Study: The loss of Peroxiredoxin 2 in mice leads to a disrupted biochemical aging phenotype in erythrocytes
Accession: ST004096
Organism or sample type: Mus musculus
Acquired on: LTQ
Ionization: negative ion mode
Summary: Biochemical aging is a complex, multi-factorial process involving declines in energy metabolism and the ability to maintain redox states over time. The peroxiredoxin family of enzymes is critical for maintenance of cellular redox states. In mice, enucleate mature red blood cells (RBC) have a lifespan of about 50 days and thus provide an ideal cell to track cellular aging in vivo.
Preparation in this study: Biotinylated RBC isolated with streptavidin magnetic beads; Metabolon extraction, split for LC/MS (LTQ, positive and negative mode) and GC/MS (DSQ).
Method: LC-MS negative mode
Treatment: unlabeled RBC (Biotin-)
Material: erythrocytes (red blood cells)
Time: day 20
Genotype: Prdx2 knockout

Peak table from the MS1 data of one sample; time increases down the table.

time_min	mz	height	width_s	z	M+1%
6.32	502.0	2.8e3	1	-	-
6.32	344.9	2.3e3	3	-	-
6.32	429.8	2.0e3	4	-	-
6.32	500.7	1.9e3	2	-	-
6.32	498.4	1.6e3	3	-	-
6.32	386.5	1.6e3	4	-	-
6.32	387.6	1.6e3	3	-	-
6.32	372.1	1.3e3	2	-	-
6.32	584.2	1.2e3	3	-	-
6.32	446.0	1.2e3	3	-	-
6.32	440.6	5.0e3	5	-	-
6.32	178.1	4.0e3	3	-	-
6.32	378.4	3.5e3	5	-	-
6.32	522.6	2.1e3	4	-	-
6.32	370.8	1.8e3	4	-	-
6.32	564.8	1.7e3	3	-	-
6.32	380.4	1.6e3	2	-	-
6.32	612.8	1.6e3	4	-	-
6.32	379.4	1.5e3	4	-	-
6.32	289.1	1.4e3	6	-	-
6.32	323.7	1.4e3	1	-	-
6.32	605.8	1.4e3	3	-	-
6.32	510.8	1.4e3	5	-	-
6.32	535.8	1.0e3	5	-	-
6.33	356.6	5.9e3	3	-	-
6.33	398.8	4.2e3	5	-	-
6.33	328.5	3.5e3	11	-	-
6.33	315.4	3.4e3	10	-	-
6.33	204.2	3.2e3	3	-	-
6.33	461.5	1.8e3	3	-	-
6.33	568.9	1.7e3	3	-	-
6.33	424.7	1.7e3	3	-	-
6.33	383.8	1.2e3	6	-	-
6.33	513.3	1.2e3	3	-	-
6.33	707.4	1.2e3	2	-	-
6.33	492.7	1.2e3	2	-	-
6.33	499.7	1.2e3	5	-	-
6.34	400.9	4.9e3	5	-	-
6.34	418.0	4.2e3	3	-	-
6.34	329.7	2.5e3	6	-	-
